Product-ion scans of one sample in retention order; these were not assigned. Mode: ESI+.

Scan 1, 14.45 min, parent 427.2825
110.9996 9
129.0159 33
185.0940 11
219.1751 13
269.1872 100
287.2774 34
295.2644 9
296.2557 10
297.2954 10
315.3143 53
329.2896 45
339.3344 25
342.3433 36
353.2208 9
364.7993 10
367.2116 29
369.2265 14
381.3961 12
383.2652 14
391.3733 15
409.3051 91
410.3824 34

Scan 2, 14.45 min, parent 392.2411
306.1804 8
307.1835 30
308.1860 54
364.2467 3
392.2436 100

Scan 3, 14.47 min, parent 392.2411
289.1972 7
290.2062 19
306.2007 26
307.2356 93
308.2238 95
309.2120 10
364.2643 4
374.2963 100
374.9323 5

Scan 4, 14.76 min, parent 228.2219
191.1059 7
192.1483 9
193.1536 50
210.1465 21
211.1619 100

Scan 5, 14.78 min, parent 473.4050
140.0985 12
163.8962 12
248.0805 36
249.0161 15
255.1038 14
259.1844 10
269.1991 11
271.2426 11
285.2326 12
354.1150 11
361.4080 9
362.3329 13
388.1664 17
399.1764 13
413.3736 19
414.2152 18
415.3451 11
417.3415 51
418.3858 13
431.3292 98
455.4055 82
456.2758 100

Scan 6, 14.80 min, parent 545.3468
266.1780 50
282.1595 66
284.1032 96
288.0792 15
293.1738 9
320.2178 23
363.3189 11
369.2021 14
380.1239 13
405.2967 13
425.1708 12
460.3313 22
469.3232 10
485.3985 25
486.5051 11
487.2657 16
499.3568 22
501.2731 14
509.2617 15
527.4044 100
528.2078 58
534.0254 10

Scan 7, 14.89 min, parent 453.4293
210.0268 4
226.1172 50
227.1234 100
228.1809 66
312.2625 17
393.2159 11
407.3808 4
417.3909 5
435.2861 27
436.3383 14

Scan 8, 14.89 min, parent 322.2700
305.2467 1
322.2698 100

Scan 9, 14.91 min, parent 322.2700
149.0525 5
151.1319 6
198.1182 10
207.2114 5
224.2362 10
238.2455 5
263.2265 4
264.1764 4
276.3343 5
287.2620 10
294.2862 5
303.2034 5
304.2809 84
305.2542 100

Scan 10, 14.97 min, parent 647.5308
140.1071 5
396.3184 6
460.4846 6
508.4791 66
509.4656 5
526.5229 9
534.6262 5
535.4796 100
536.4977 11
600.6323 31
629.6192 15

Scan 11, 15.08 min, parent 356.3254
271.1829 8
286.0107 5
320.2548 100

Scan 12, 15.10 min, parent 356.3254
227.1251 9
271.3094 11
300.3263 4
320.3122 100
338.2794 21
339.2735 11

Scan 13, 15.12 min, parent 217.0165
99.0422 5
109.1249 6
111.0586 10
115.0663 7
129.1182 4
133.0335 14
135.0346 12
143.0298 4
147.1608 13
149.0292 71
155.0917 96
157.0454 90
158.1123 9
161.1785 35
173.1294 100
175.1563 62
176.0338 21
184.0958 5
189.2054 24
194.1213 4
199.0523 64
200.2251 6

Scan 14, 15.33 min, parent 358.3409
245.1894 10
320.2549 100
322.2615 7

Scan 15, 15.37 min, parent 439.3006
191.2448 6
209.1992 7
214.2039 49
226.2036 100
351.3252 6
365.3897 8
367.4144 8
379.2992 17
381.2918 6
383.2603 4
421.3671 38
422.4956 7

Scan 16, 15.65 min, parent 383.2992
148.9676 9
177.0676 6
191.0991 6
195.0517 6
247.2124 10
251.1951 13
261.1433 51
271.1577 9
294.3203 5
309.2759 7
311.2119 5
320.2299 8
321.2401 6
323.1984 34
325.2085 25
327.1547 22
337.2030 5
338.2382 4
341.3769 6
347.1771 7
365.2352 100
366.3135 7

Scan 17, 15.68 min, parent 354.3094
102.9528 100
175.0242 43
267.0514 68
268.9851 7
285.0153 16
298.2638 4
308.3018 7
309.3181 5
318.3047 24
336.2367 44
337.2739 57

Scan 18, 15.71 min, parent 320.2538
262.9672 42
263.9945 100
302.1814 27
303.1967 8

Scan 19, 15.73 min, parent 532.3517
375.1710 100
431.2331 86
487.2958 31
532.3514 15

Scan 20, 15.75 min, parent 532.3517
431.2697 29
486.7647 10
487.3893 100
532.3480 21

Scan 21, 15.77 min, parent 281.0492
179.1675 5
245.2318 46
246.2392 13
263.2546 100
264.2531 32

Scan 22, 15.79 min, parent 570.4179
227.1291 19
509.2214 20
510.3453 5
531.4119 6
552.1806 8
553.3804 100
570.4241 12

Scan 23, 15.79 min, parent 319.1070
263.0461 100
319.1085 67

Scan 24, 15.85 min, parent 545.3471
184.0178 12
185.0088 4
527.3967 8
528.3747 12
529.3972 100

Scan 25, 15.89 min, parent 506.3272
320.1104 8
321.1140 8
375.1720 7
376.1742 62
377.1769 100
432.2361 14
433.2392 51
489.3019 11

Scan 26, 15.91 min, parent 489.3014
210.1094 9
320.1108 7
321.1154 5
375.1706 12
376.1740 63
377.1767 100
415.2022 9
432.2355 12
433.2399 40

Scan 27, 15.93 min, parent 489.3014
376.2241 8
377.2142 12
432.3228 31
433.2836 100
471.2994 9

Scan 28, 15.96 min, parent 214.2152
69.0134 10
86.0328 10
100.0317 13
102.0367 79
114.0453 9
116.1323 47
128.9836 11
130.1053 32
135.0553 17
137.1774 5
150.1377 6
156.1041 7
156.9450 15
158.1465 45
161.0805 8
172.1496 16
178.2283 6
179.1412 52
186.2375 6
195.1831 12
196.2068 18
197.1987 100

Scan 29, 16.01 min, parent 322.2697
149.1320 6
156.0981 5
163.2033 5
182.1909 7
193.1578 6
198.1286 14
224.2671 6
265.2040 6
266.2019 10
267.1799 6
269.2769 7
286.2697 6
287.3310 11
292.2870 10
304.3116 100
305.2943 92

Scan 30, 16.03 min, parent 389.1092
123.0931 8
149.0518 13
195.1472 10
203.1194 7
207.1454 7
255.2071 11
263.1920 8
277.1755 20
287.2504 12
296.3365 8
297.2159 11
315.1527 7
327.3282 8
329.3214 19
331.1375 10
333.1235 66
343.3292 15
345.1476 9
353.3881 9
370.3350 14
371.2625 100
372.2248 38

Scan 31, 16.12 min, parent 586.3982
431.2866 17
487.3061 100
512.4431 5
525.2452 9
526.2876 73
527.3216 9
530.2997 6
531.3473 7
544.4186 9
545.2440 5
550.5335 8
551.5599 4
563.3716 5
568.5054 24
569.5025 26

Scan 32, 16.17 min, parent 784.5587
263.1728 4
280.2130 9
281.1790 6
298.2141 100
487.2987 20
728.5339 38
766.4745 61

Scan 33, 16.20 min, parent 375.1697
263.0462 45
319.1086 100
375.1714 58

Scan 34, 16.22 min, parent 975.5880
96.9789 7
133.8782 6
158.8640 5
200.8724 5
251.7286 5
257.2941 5
302.7720 5
319.1087 11
320.1107 10
339.9819 6
347.2473 5
375.1710 100
376.1744 96
377.1774 35
386.8655 5
431.2335 39
432.2363 40
433.2411 13
514.4123 6
553.1658 6
965.2448 7

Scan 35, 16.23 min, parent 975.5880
262.9541 8
263.9874 4
319.0801 12
320.0698 9
375.1302 49
376.1294 51
377.1265 19
431.2089 34
432.2307 44
433.2149 22
487.2765 59
488.3035 100
489.2753 60

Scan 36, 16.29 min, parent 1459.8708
443.2253 22
962.7708 37
1039.8734 47
1100.4093 35
1119.4109 49
1209.7043 13
1254.2147 36
1305.7740 65
1371.6346 100
1401.7037 21

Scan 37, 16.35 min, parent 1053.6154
295.1006 6
354.9299 7
485.3007 18
509.4022 15
531.3643 23
546.2777 100
567.4333 7
601.4057 6
694.3819 8
922.7107 10
942.8734 10
953.1023 6
968.3205 7
969.7437 14
974.3940 10
993.5642 64
995.8052 34
997.5563 10
1009.6080 10
1012.3699 7
1035.6313 24
1036.4855 12

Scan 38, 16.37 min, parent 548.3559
184.0558 10
405.3353 5
425.3513 7
462.9701 11
464.4635 6
486.3643 5
487.3894 80
488.3542 36
489.3519 8
490.3685 4
492.4934 4
505.3543 83
506.3498 15
517.4136 6
530.3967 30
531.4309 100
539.9467 6

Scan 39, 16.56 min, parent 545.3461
104.1065 35
105.1099 8
184.0727 100
185.0765 17
527.3298 7
545.3385 14

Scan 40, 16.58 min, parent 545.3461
167.9591 9
184.0782 17
485.2721 100
526.3386 8
527.3771 69

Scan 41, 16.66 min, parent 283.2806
99.0683 7
109.0316 7
123.0887 8
137.0276 6
141.1064 8
149.1084 5
151.0716 10
163.1344 6
165.1237 9
175.1105 6
177.1642 8
191.0811 7
193.1432 4
211.1742 5
223.1933 4
227.0490 10
247.1848 51
248.2213 50
265.1982 78
266.2257 100

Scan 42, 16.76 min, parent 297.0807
219.1322 4
261.2773 4
279.1984 25
280.2866 11
281.0387 100

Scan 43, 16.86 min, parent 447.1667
141.0392 6
159.0911 4
176.9478 4
215.1150 10
223.0259 12
241.0499 6
259.0046 16
271.1573 17
279.0881 22
289.0686 10
335.1536 100
391.1277 93
429.3298 10
431.1353 5

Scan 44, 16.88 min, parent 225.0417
105.0243 5
109.1336 6
123.0667 9
127.0593 5
135.0755 7
149.1526 7
151.1095 11
155.1404 5
165.1264 9
167.1124 4
168.1028 5
179.0937 12
183.0726 9
189.1109 13
207.0788 100
208.1071 19
209.0219 56

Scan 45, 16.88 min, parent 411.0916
128.9528 1
149.0593 1
184.1331 1
217.0173 5
238.2533 2
256.2617 1
283.1681 1
298.1934 1
339.2304 8
340.2352 2
354.2543 12
355.2570 4
394.3319 1
395.2929 16
396.2958 7
411.0925 100

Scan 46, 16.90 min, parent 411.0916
149.0338 4
216.9456 33
289.2266 7
329.3324 4
337.2643 6
339.3514 5
351.3133 16
353.2658 7
354.2370 100
355.3338 40
369.2982 5
375.3526 5
383.2529 5
392.3564 33
393.2641 60
394.3964 25
395.2482 41
396.2616 19

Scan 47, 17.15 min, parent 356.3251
213.1389 11
217.1797 20
235.1802 17
245.1391 11
269.2000 13
272.8893 14
283.3059 6
297.2207 24
298.1895 8
299.1633 11
301.1731 25
311.2433 15
313.1164 8
314.2092 12
315.2313 19
320.3193 11
321.2667 25
325.3063 8
328.2057 7
339.2720 100
340.2236 23
341.1302 14

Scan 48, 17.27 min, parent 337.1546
137.0229 5
151.1156 6
163.1476 8
193.1715 6
205.1794 4
219.2231 4
221.2469 5
241.2816 5
249.1836 6
259.1818 5
263.0971 10
265.2297 4
277.1729 15
279.1076 6
281.2398 13
291.3023 14
293.3427 4
295.2238 10
301.2608 9
319.2471 100
320.2268 19

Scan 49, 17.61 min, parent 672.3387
231.0998 4
459.4417 6
561.2830 11
586.7302 6
587.4686 7
590.7426 6
613.4766 4
617.2877 100
625.4382 6
628.0769 7
636.7184 8
654.4101 33
655.5195 62

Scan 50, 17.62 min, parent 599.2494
124.9993 5
175.0151 7
181.0253 10
184.0726 100
185.0762 18
227.0457 9
257.0573 5
283.1082 9
313.1189 51
369.1815 9
487.1264 11
543.1889 24

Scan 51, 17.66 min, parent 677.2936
318.3165 8
335.2135 5
365.4315 6
376.4491 6
421.3299 5
471.1608 13
539.5743 8
565.4005 11
592.1835 21
593.1483 16
601.6642 5
603.2654 4
614.3940 5
617.5622 14
619.4562 16
620.4665 6
621.3548 100
622.3820 12
629.7494 6
633.2979 7
659.4783 28
660.7206 8

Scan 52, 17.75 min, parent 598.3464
183.9911 100
543.3601 18
580.4399 6
581.5226 17

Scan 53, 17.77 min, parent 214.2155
80.9951 4
85.0770 5
88.1254 7
99.0286 7
105.0006 4
114.0342 32
138.9727 8
156.0584 28
157.1828 9
158.0222 26
158.8912 12
161.1720 19
168.1590 9
172.2245 11
173.0132 5
179.2162 63
181.1524 4
182.1971 8
187.1452 8
196.1137 78
197.1311 100
198.0358 7

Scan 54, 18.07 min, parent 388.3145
277.3111 4
315.1612 6
328.3134 15
330.2516 7
332.2911 10
342.2981 5
370.1972 20
371.2999 100

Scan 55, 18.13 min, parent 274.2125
135.9813 4
150.0964 5
161.0982 9
172.9532 7
176.1396 6
189.1311 4
190.1245 9
200.1981 4
204.1271 14
214.2338 8
215.1603 7
216.1455 6
218.2403 9
228.1026 9
230.1668 6
231.2319 9
239.1543 18
256.2135 41
257.0992 100
259.1129 5

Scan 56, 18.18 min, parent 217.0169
95.0307 12
107.0356 7
109.1200 13
119.0549 24
121.0152 46
123.0098 8
129.1033 9
133.0795 71
135.0278 46
137.0636 8
147.0220 89
149.1152 15
155.0259 47
156.9823 65
157.9518 6
161.0378 100
172.9950 33
175.0671 62
175.9087 14
189.0544 55
198.2309 9
199.1302 43

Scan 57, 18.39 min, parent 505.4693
128.9535 5
363.2885 11
364.2918 100
376.1728 6
432.2338 5

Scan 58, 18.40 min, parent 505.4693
243.1963 5
261.2550 12
278.2365 38
363.3023 14
364.3296 100
487.3926 18
488.3595 22

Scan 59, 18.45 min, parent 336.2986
89.0356 8
124.1002 6
164.0860 8
165.0755 7
196.1822 6
198.0791 6
211.9721 6
226.1513 10
234.1880 7
237.1331 11
238.0907 13
248.1555 7
252.3083 10
266.1500 8
276.2108 10
280.0501 20
292.2917 15
294.1219 18
305.3623 6
307.9500 7
318.2198 100
319.2637 33

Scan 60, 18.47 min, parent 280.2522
243.1667 4
244.1676 9
245.1660 40
262.1909 26
263.1656 100

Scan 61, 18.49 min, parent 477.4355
112.0948 4
123.1075 5
129.0162 5
132.0276 5
189.0286 5
224.0727 5
229.9011 5
250.2134 100
260.3163 5
262.7825 5
269.0337 6
307.2266 5
319.7818 5
369.1628 5
419.1352 6
425.7148 8
432.1534 5

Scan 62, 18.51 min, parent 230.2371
70.9864 7
74.0691 7
84.1048 7
86.0347 4
88.0104 100
89.0217 45
97.0748 8
98.1064 5
100.0700 14
101.0795 7
102.0178 81
103.0270 45
115.9976 39
117.1083 25
131.0191 12
144.1030 10
145.0258 12
158.0938 6
159.0678 12
173.1970 14
192.1110 6
201.1145 5

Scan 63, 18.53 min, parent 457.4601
228.2066 52
229.1713 100
230.1701 56

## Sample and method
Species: Homo sapiens
Mass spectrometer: LTQ Orbitrap Velos
Study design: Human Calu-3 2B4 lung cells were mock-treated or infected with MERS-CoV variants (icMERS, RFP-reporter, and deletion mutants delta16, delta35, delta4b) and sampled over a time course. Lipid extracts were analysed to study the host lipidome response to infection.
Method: lipidomics, positive mode
Time: 24 hours
Material: Calu-3 2B4 cells
Treatment: MERS-CoV delta16 mutant infection
Dataset: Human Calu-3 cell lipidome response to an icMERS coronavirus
